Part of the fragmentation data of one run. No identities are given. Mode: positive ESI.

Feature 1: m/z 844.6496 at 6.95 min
786.5998, 100%; 844.6514, 20%; 184.0737, 11%

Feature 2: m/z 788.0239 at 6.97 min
184.0739, 100%; 185.0764, 35%; 785.0754, 12%; 125.0004, 8%

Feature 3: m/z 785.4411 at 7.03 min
184.0727, 100%; 370.3549, 53%; 369.3510, 42%; 750.5486, 40%; 185.0768, 11%; 783.5570, 7%

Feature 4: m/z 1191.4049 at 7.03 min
786.5981, 100%; 810.5977, 46%; 787.6019, 34%; 809.5864, 13%; 808.5799, 12%; 184.0733, 9%; 788.6073, 7%; 774.5956, 6%; 812.6081, 6%; 775.6046, 5%; 811.6071, 5%

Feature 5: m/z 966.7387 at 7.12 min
931.6915, 100%; 913.6891, 100%; 575.5179, 44%; 576.5197, 36%; 415.2126, 27%; 895.6822, 23%; 574.5126, 19%; 906.6194, 16%; 613.4802, 13%; 589.4806, 12%; 948.6683, 10%; 599.4994, 9%; 573.4860, 8%; 949.7065, 8%; 849.6261, 8%; 948.7345, 8%; 369.3478, 7%; 621.4802, 7%

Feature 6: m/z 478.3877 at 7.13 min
88.1137, 100%; 478.3895, 66%

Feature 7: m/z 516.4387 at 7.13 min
369.3514, 100%; 264.2679, 74%; 383.3706, 12%; 516.4419, 5%

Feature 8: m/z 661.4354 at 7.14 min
661.4354, 100%; 605.3745, 22%; 549.3105, 15%; 493.2539, 10%; 437.1917, 4%; 383.3268, 3%; 369.3547, 1%; 493.2314, 1%

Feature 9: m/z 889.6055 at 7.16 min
799.5094, 100%; 889.5983, 70%; 219.1733, 51%; 743.4481, 20%; 686.3793, 17%; 742.4407, 14%; 524.2686, 9%; 362.1708, 8%; 564.3398, 8%; 581.3425, 8%; 798.4978, 7%; 363.1806, 7%; 782.5128, 6%; 580.3333, 5%; 163.1112, 5%; 525.2844, 4%

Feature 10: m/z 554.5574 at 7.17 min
536.5319, 100%; 265.2719, 40%; 264.2689, 25%; 266.2753, 22%; 518.5199, 12%; 283.2828, 6%

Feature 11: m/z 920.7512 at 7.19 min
867.7058, 100%; 920.7538, 93%; 860.5660, 39%; 885.7151, 37%; 767.6169, 29%; 753.5965, 18%; 785.6309, 17%; 534.5256, 13%; 849.7014, 13%; 629.4739, 12%; 611.4633, 8%; 727.5911, 8%; 902.8605, 7%; 611.4904, 6%; 849.6752, 6%; 529.3873, 6%; 467.3739, 5%; 573.4909, 5%

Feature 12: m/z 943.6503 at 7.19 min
535.5286, 100%; 943.6619, 85%; 534.5245, 54%; 553.5378, 45%; 890.6967, 32%; 552.5375, 31%; 219.1756, 25%; 524.2761, 19%; 908.7101, 18%; 687.3896, 17%; 631.3234, 17%; 648.3280, 12%; 265.2720, 11%; 704.3901, 10%; 770.5118, 10%; 785.5929, 9%; 883.6330, 9%; 575.2631, 8%

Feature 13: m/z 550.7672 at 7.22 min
369.3581, 100%; 264.2734, 85%; 515.4937, 68%; 280.2651, 62%; 532.5118, 51%; 533.4379, 34%; 165.0914, 29%; 534.5256, 17%

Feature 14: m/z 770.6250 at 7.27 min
369.3520, 100%; 703.5643, 10%; 762.5998, 8%; 184.0732, 7%; 335.2220, 7%; 685.5554, 6%; 617.4921, 6%; 317.2112, 5%

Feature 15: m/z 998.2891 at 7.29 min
998.2828, 100%; 371.1019, 17%; 355.0699, 16%; 963.2560, 11%; 429.0892, 11%; 445.1184, 10%; 503.1071, 7%; 341.0194, 4%; 281.0510, 3%; 519.1415, 3%; 947.2156, 2%; 945.6884, 1%; 575.5079, 1%; 223.0612, 1%; 267.0001, 1%; 945.7574, 1%; 945.7158, 1%; 297.0846, 1%

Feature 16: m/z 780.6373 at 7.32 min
369.3515, 100%; 745.5859, 98%; 639.5662, 81%; 397.3816, 63%; 763.5942, 45%; 575.4993, 37%; 507.3646, 36%; 763.5004, 27%; 707.4329, 20%; 483.3654, 19%; 685.5485, 18%; 184.0725, 15%; 489.3556, 12%; 371.3542, 12%; 778.0569, 12%; 727.5444, 12%; 762.5915, 12%; 387.2838, 12%

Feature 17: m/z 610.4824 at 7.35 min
369.3522, 100%; 610.4800, 15%; 575.4913, 11%; 593.4598, 6%

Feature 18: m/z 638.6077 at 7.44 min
638.6060, 100%; 621.3113, 52%; 369.3504, 44%; 529.4619, 24%; 509.1833, 18%; 311.2939, 13%; 283.2631, 12%; 473.3969, 10%; 565.2449, 8%; 203.1071, 7%; 490.4017, 7%; 161.0962, 6%; 370.3571, 5%; 335.1771, 4%; 371.3596, 4%; 621.5037, 3%; 603.4847, 3%; 453.1237, 2%

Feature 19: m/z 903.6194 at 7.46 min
903.6287, 100%; 850.6981, 82%; 799.5118, 57%; 219.1749, 32%; 743.4480, 12%; 816.6439, 10%; 564.3406, 9%; 632.3332, 9%; 868.7034, 8%; 742.4401, 7%; 362.1694, 6%; 581.3466, 5%; 782.5101, 5%; 525.2814, 5%; 788.6129, 4%; 346.1735, 4%; 363.1801, 4%; 849.6840, 4%

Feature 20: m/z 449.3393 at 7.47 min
59.0625, 100%; 449.3407, 94%; 419.3215, 16%; 179.1218, 8%

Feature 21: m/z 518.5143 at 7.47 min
518.5100, 100%; 151.0956, 53%; 319.2822, 11%; 333.2953, 7%; 501.4263, 7%; 89.0609, 6%; 501.4932, 4%; 429.3767, 3%; 133.0851, 3%; 371.3673, 2%; 371.2364, 2%; 280.2635, 2%; 483.4303, 2%

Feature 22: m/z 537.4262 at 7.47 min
369.3507, 100%; 281.0505, 28%; 282.0525, 22%; 330.1674, 13%; 151.0843, 12%; 243.2060, 7%; 519.5463, 5%; 369.3751, 5%; 300.0643, 4%

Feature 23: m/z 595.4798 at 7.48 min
595.4799, 100%; 59.0622, 14%; 578.4899, 13%; 369.3412, 12%; 370.3535, 7%; 181.0812, 4%; 242.2913, 3%; 518.4467, 2%

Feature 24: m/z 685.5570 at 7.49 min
383.3293, 100%; 685.5515, 69%; 369.3494, 41%; 667.5431, 8%; 317.2119, 4%

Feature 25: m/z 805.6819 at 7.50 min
184.0732, 100%; 602.5220, 37%; 788.6098, 24%; 746.5938, 22%; 576.4965, 21%; 576.5197, 19%; 506.3730, 17%; 575.4956, 16%; 369.3610, 12%; 788.6534, 11%; 578.5204, 11%; 550.4840, 9%; 370.3427, 9%; 788.5712, 8%; 803.0281, 8%; 770.6194, 7%; 762.5923, 7%; 745.5883, 6%

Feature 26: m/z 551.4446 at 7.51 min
369.3488, 100%; 551.4504, 18%; 183.1014, 9%; 165.0927, 6%; 161.1342, 4%

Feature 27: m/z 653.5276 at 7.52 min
102.1310, 100%; 383.3282, 71%; 370.3546, 70%; 59.0627, 54%; 369.3503, 47%; 103.0866, 37%; 636.4188, 31%; 556.4236, 29%; 384.3734, 12%; 103.1305, 6%

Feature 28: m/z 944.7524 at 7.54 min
944.7456, 100%; 909.7125, 40%; 891.7056, 24%; 927.7216, 9%; 627.4609, 8%; 615.4984, 8%; 573.4876, 7%; 631.4892, 7%; 873.7025, 7%; 827.6240, 6%; 809.6342, 5%; 787.6089, 4%; 653.4705, 3%; 785.6070, 3%; 545.3889, 3%; 927.6754, 3%; 599.4981, 2%; 533.4202, 2%

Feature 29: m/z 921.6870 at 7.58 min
886.7219, 100%; 630.4784, 67%; 868.7100, 49%; 606.4778, 42%; 629.4809, 28%; 605.4769, 28%; 592.5027, 25%; 576.5103, 24%; 786.6293, 12%; 591.4982, 9%; 575.4994, 9%; 903.7300, 7%; 590.4929, 7%; 575.5192, 6%; 293.2111, 6%; 850.7010, 6%; 834.6080, 6%; 589.4884, 5%

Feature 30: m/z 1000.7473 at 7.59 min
1000.7411, 100%; 947.7082, 32%; 610.5406, 15%; 575.5010, 10%; 965.7072, 9%; 391.2852, 7%; 337.2730, 4%; 313.2748, 3%; 577.5156, 3%; 929.6910, 2%; 621.4855, 2%; 339.2911, 2%; 643.4678, 2%; 601.5211, 2%; 647.4929, 1%; 709.4625, 1%

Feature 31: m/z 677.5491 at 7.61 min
677.5420, 100%; 369.3502, 50%; 383.3293, 42%; 309.2072, 7%; 291.1936, 3%; 367.3384, 3%; 161.1329, 3%; 659.5297, 3%; 259.2412, 2%; 147.1177, 2%; 203.1759, 2%; 247.2387, 2%; 243.2114, 2%

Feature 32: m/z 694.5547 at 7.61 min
694.5543, 100%; 579.5336, 87%; 575.5007, 37%; 421.2948, 13%; 369.3494, 13%; 397.2945, 11%; 677.5364, 6%; 383.3313, 5%; 549.4856, 4%; 659.5366, 4%

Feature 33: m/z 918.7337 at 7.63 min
918.7264, 100%; 883.6961, 36%; 645.4695, 17%; 865.6919, 12%; 627.4636, 9%; 605.4766, 9%; 901.7037, 8%; 591.5007, 7%; 663.4565, 7%; 575.5033, 6%; 293.2126, 4%; 901.7264, 4%; 219.1743, 4%; 573.4846, 3%; 800.5369, 3%; 603.4602, 3%; 256.1792, 2%; 800.5103, 2%

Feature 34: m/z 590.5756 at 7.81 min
590.5699, 100%; 195.1239, 27%; 369.3582, 14%; 89.0596, 5%; 133.0842, 5%; 391.3394, 5%; 377.3314, 5%; 177.1115, 4%; 573.3834, 4%; 228.2758, 4%; 243.2185, 3%; 241.2131, 3%; 200.2317, 2%

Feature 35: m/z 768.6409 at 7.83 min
575.4976, 100%; 369.3522, 59%; 733.5956, 32%; 435.3141, 25%; 383.3676, 19%; 411.3075, 12%; 397.3802, 7%; 691.5463, 5%; 751.5170, 4%; 579.5328, 4%; 701.5511, 4%

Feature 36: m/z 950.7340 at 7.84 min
950.7228, 100%; 915.7045, 29%; 897.6973, 17%; 573.4861, 7%; 599.4988, 7%; 589.4837, 7%; 635.4677, 3%; 615.4891, 3%; 805.6295, 2%; 613.4759, 2%; 661.4816, 2%; 933.7150, 2%; 621.5012, 2%; 659.4763, 2%; 277.2168, 2%; 932.7355, 2%; 621.4772, 1%; 659.4468, 1%

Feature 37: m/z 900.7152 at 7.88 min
900.7044, 100%; 813.6863, 30%; 865.6900, 17%; 883.7071, 10%; 184.0733, 6%; 847.6684, 3%; 575.4991, 3%; 549.4894, 3%; 609.4487, 3%; 589.4841, 2%; 847.6937, 2%; 585.4550, 2%; 547.4695, 2%; 882.7136, 2%; 571.4780, 2%; 573.4902, 2%; 587.4641, 2%; 807.6555, 1%

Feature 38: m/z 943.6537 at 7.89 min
943.6554, 100%; 219.1745, 70%; 799.5134, 32%; 564.3391, 16%; 908.7020, 12%; 826.5333, 9%; 632.3300, 9%; 576.5065, 9%; 926.7131, 8%; 782.5034, 7%; 743.4558, 7%; 362.1743, 7%; 688.3972, 6%; 580.3415, 6%; 346.1755, 5%; 320.1237, 5%; 890.7160, 5%; 575.5025, 4%

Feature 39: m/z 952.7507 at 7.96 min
952.7474, 100%; 917.7204, 50%; 899.7106, 40%; 575.5018, 6%; 573.4870, 6%; 661.4844, 6%; 615.5007, 6%; 599.5030, 5%; 601.5189, 5%; 589.4816, 4%; 637.4903, 3%; 935.7216, 2%; 643.4650, 2%; 663.4957, 2%

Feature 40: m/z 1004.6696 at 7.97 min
1004.6789, 100%; 951.7333, 74%; 550.3326, 53%; 986.6666, 28%; 969.7484, 18%; 969.7108, 13%; 494.2671, 11%; 768.5029, 10%; 365.2494, 7%; 369.3520, 7%; 578.5206, 6%; 603.5334, 6%; 986.7508, 6%; 933.7129, 5%; 577.5310, 5%; 466.2615, 4%; 392.2867, 4%; 339.2895, 4%

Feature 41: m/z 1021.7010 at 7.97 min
1004.6719, 100%; 550.3278, 53%; 986.6639, 19%; 768.4997, 16%; 494.2608, 6%

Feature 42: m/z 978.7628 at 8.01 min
978.7539, 100%; 925.7219, 44%; 943.7337, 22%; 577.5204, 5%; 599.5042, 4%; 601.5154, 4%; 663.4871, 3%; 339.2850, 2%; 623.4985, 2%; 661.4852, 2%; 600.4967, 2%; 907.6871, 2%

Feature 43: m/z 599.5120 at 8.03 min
599.5112, 100%; 231.1003, 15%; 59.0636, 14%; 582.4615, 5%; 564.5009, 5%; 369.3590, 4%; 370.3420, 3%; 231.1241, 1%

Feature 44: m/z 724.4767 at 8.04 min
370.3559, 100%; 371.3588, 61%; 369.3516, 51%; 671.5648, 47%; 689.5758, 29%; 577.5203, 11%; 302.2197, 5%; 301.2176, 5%; 451.3410, 4%

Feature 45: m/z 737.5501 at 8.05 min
370.3559, 100%; 369.3519, 69%; 720.5613, 46%; 351.2169, 19%; 702.5519, 16%; 352.2198, 13%; 369.2075, 10%; 604.5353, 10%; 333.2069, 8%; 384.3739, 7%; 334.2115, 6%; 438.3284, 6%; 315.1969, 6%; 383.3700, 5%

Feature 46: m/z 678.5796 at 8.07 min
678.5745, 100%; 661.5434, 24%; 369.3524, 22%; 88.1128, 19%; 384.3307, 19%; 370.3602, 10%; 661.6398, 6%; 308.2165, 5%; 184.0706, 5%; 660.6479, 3%; 545.4607, 2%; 383.3364, 2%; 161.0999, 1%; 59.0601, 1%

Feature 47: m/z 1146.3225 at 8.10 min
1146.3220, 100%; 1111.2828, 14%; 429.0852, 12%; 355.0669, 10%; 371.0987, 9%; 445.1180, 9%; 793.6211, 4%; 341.0211, 3%; 577.1265, 3%; 1086.6472, 2%; 794.1345, 2%; 281.0513, 2%; 593.1558, 2%; 1095.2665, 2%; 889.2281, 1%; 519.1413, 1%; 744.5543, 1%; 221.0811, 1%

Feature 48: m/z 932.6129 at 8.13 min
879.7382, 100%; 932.6113, 40%; 876.5475, 35%; 219.1746, 32%; 897.7392, 22%; 820.4902, 15%; 255.1372, 13%; 311.1996, 11%; 595.4719, 11%; 764.4186, 9%; 915.7403, 5%; 199.0759, 5%; 915.7030, 4%

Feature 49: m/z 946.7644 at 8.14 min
946.7565, 100%; 911.7274, 26%; 893.7230, 15%; 577.5166, 9%; 629.4780, 8%; 575.5031, 5%; 875.7001, 4%; 603.5272, 4%; 800.5150, 3%; 929.7100, 3%; 631.4862, 3%; 645.4726, 3%; 929.7492, 2%; 219.1755, 2%; 611.4658, 2%; 647.4869, 2%; 655.5013, 2%; 601.5076, 2%

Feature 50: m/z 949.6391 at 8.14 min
219.1742, 100%; 876.5491, 86%; 932.6146, 84%; 820.4882, 58%; 255.1369, 34%; 764.4238, 32%; 311.2004, 27%; 914.7190, 21%; 932.7203, 11%; 199.0759, 9%; 889.6165, 8%; 896.7364, 8%; 714.4526, 8%; 630.4799, 7%; 604.5317, 6%; 367.2598, 6%; 878.7360, 5%; 652.4619, 5%

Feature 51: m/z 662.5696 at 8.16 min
662.5654, 100%; 341.3029, 97%; 627.5276, 62%; 645.5451, 43%; 361.2724, 14%; 287.2382, 10%; 269.2254, 10%; 370.3529, 7%; 203.1761, 5%; 369.3525, 5%

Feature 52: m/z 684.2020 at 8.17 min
684.2007, 100%; 429.0872, 27%; 341.0167, 16%; 355.0700, 11%; 221.0835, 4%; 281.0509, 3%; 359.0298, 3%; 400.9807, 2%; 489.0564, 1%; 207.0309, 1%; 266.9973, 1%; 295.1033, 1%; 225.0428, 1%

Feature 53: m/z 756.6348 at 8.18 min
577.5161, 100%; 369.3504, 13%; 370.3554, 6%; 423.3056, 5%

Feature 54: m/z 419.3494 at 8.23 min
107.0497, 100%; 149.0609, 68%; 149.0241, 57%; 167.0695, 30%; 71.0887, 23%; 275.1651, 11%; 121.0616, 8%; 57.0765, 5%

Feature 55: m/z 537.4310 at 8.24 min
369.3542, 100%; 281.0481, 8%; 147.1158, 7%; 215.1793, 5%; 476.3065, 5%; 370.3480, 5%; 175.1522, 5%; 81.0734, 4%; 369.4016, 4%

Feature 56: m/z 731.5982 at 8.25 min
731.5916, 100%; 369.3560, 21%; 397.3757, 19%; 370.3561, 18%; 335.2253, 8%; 397.3925, 7%; 475.3491, 3%; 370.3364, 3%; 714.5615, 3%; 713.6036, 3%; 161.1364, 3%; 542.4874, 2%; 233.2262, 2%; 374.0151, 2%; 372.3711, 2%; 341.2692, 2%; 678.6059, 2%; 636.4037, 2%

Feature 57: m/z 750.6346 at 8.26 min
397.3831, 100%; 750.6265, 56%; 369.3517, 15%; 697.5937, 12%; 715.5940, 8%; 383.3679, 5%; 565.4616, 5%; 577.5179, 5%

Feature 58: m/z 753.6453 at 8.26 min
384.3710, 100%; 383.3670, 95%; 370.3515, 60%; 369.3516, 46%; 718.5908, 30%; 480.3769, 26%; 454.3566, 25%; 578.5179, 25%; 479.3529, 12%; 494.3924, 10%; 399.3823, 10%; 564.5059, 9%; 398.3924, 9%; 318.2156, 9%; 453.3511, 8%; 397.3919, 8%; 243.2096, 7%; 357.1945, 7%

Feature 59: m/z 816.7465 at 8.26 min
184.0734, 100%; 185.0763, 31%; 798.6910, 13%; 814.0735, 10%; 125.0001, 4%

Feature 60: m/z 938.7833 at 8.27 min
391.2840, 100%; 548.5002, 60%; 475.4127, 40%; 419.3542, 27%; 149.0230, 16%; 531.4712, 10%; 837.6729, 10%; 279.1595, 8%; 778.6080, 8%; 903.6814, 6%; 921.7188, 6%; 654.6086, 6%; 575.4966, 5%; 577.5165, 5%; 408.3059, 4%; 579.5350, 4%; 261.1447, 4%; 167.0715, 4%

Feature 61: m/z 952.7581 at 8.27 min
952.7523, 100%; 575.5006, 43%; 899.7080, 25%; 917.7177, 21%; 661.4821, 6%; 637.4790, 5%; 935.7305, 4%; 601.5181, 3%; 589.4789, 2%; 623.5003, 2%; 779.6039, 2%; 793.5951, 2%

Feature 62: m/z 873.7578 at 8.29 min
815.6989, 100%; 184.0734, 13%

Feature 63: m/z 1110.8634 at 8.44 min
685.5540, 100%; 369.3500, 49%; 1110.8521, 40%; 317.2113, 24%; 720.5903, 23%; 703.5571, 12%; 367.3368, 8%; 535.4142, 6%

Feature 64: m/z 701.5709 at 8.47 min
369.3513, 100%; 333.2066, 43%; 370.3555, 21%; 371.3575, 20%; 372.3632, 9%; 315.1941, 7%; 666.5703, 5%; 161.1316, 4%

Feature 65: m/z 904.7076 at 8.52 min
869.7206, 100%; 613.4791, 76%; 745.5937, 69%; 575.5005, 62%; 589.4802, 48%; 851.7068, 24%; 489.3567, 17%; 615.4969, 11%; 587.4656, 10%; 277.2150, 9%; 755.6140, 8%; 769.6255, 5%; 887.7305, 4%; 886.7501, 4%; 577.5182, 4%

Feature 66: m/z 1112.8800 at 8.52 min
369.3508, 100%; 722.6046, 81%; 1112.8732, 34%; 687.5661, 25%; 1095.7074, 19%; 319.2254, 13%; 669.5623, 8%; 301.2134, 7%

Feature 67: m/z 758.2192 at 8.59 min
758.2182, 100%; 503.1064, 30%; 281.0508, 29%; 429.0883, 21%; 341.0176, 15%; 415.0356, 13%; 355.0695, 13%; 299.0612, 8%; 221.0839, 7%; 359.0266, 4%; 326.9647, 3%; 147.0654, 2%; 149.0448, 2%; 295.1024, 2%; 207.0317, 2%; 755.7875, 2%; 741.1934, 2%; 266.9985, 1%

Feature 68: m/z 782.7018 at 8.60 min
102.1282, 100%; 369.3507, 68%; 184.0732, 64%; 397.3809, 16%; 88.1136, 14%; 747.6319, 14%; 577.5173, 10%; 509.3916, 9%; 367.3325, 8%; 687.5687, 7%; 705.5808, 7%; 765.6042, 6%; 351.1931, 6%; 281.0469, 6%; 370.3555, 6%; 606.5443, 6%; 747.5627, 6%; 481.3830, 6%

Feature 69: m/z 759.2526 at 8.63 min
504.1074, 100%; 281.0517, 92%; 430.0884, 60%; 282.0521, 58%; 503.1065, 50%; 429.0880, 44%; 341.0184, 42%; 416.0360, 37%; 342.0170, 35%; 355.0691, 34%; 356.0710, 29%; 415.0356, 28%; 299.0612, 24%; 221.0842, 23%; 300.0628, 14%; 222.0855, 10%; 147.0660, 10%; 359.0294, 9%

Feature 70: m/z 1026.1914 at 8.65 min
1026.1898, 100%; 993.1322, 33%; 905.0590, 29%; 816.9922, 12%; 1009.1615, 12%; 831.0440, 6%; 742.9750, 5%; 728.9210, 4%; 608.9943, 3%; 683.0099, 3%; 221.0845, 3%; 594.9465, 2%; 460.9488, 2%; 475.0079, 1%; 919.1095, 1%

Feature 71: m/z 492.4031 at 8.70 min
102.1289, 100%; 475.3003, 37%; 492.4102, 34%; 419.2280, 20%; 363.1732, 15%; 251.0466, 7%

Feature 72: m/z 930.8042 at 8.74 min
895.7328, 100%; 601.5189, 68%; 613.4814, 49%; 877.7220, 41%; 615.4963, 32%; 531.4044, 25%; 533.4190, 19%; 491.3729, 18%; 631.4870, 17%; 913.7432, 17%; 603.5289, 16%; 633.5023, 14%; 795.6472, 14%; 493.3893, 14%; 577.5161, 13%; 630.4767, 11%; 639.4975, 10%; 632.4974, 9%

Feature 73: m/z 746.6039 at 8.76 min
369.3506, 100%; 746.5950, 52%; 711.5654, 9%; 370.3632, 4%

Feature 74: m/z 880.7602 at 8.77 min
880.7529, 100%; 589.4799, 37%; 845.7178, 24%; 551.5028, 18%; 721.6030, 15%; 863.7137, 4%; 827.7079, 3%; 369.3492, 2%; 277.2159, 2%; 863.6754, 2%; 507.4008, 2%; 184.0718, 2%; 561.4784, 2%; 465.3533, 2%; 877.9285, 2%

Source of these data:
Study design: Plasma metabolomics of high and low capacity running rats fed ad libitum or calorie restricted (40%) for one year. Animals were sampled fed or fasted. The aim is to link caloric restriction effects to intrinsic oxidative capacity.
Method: reversed phase LC-QTOF
Run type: pooled QC
Data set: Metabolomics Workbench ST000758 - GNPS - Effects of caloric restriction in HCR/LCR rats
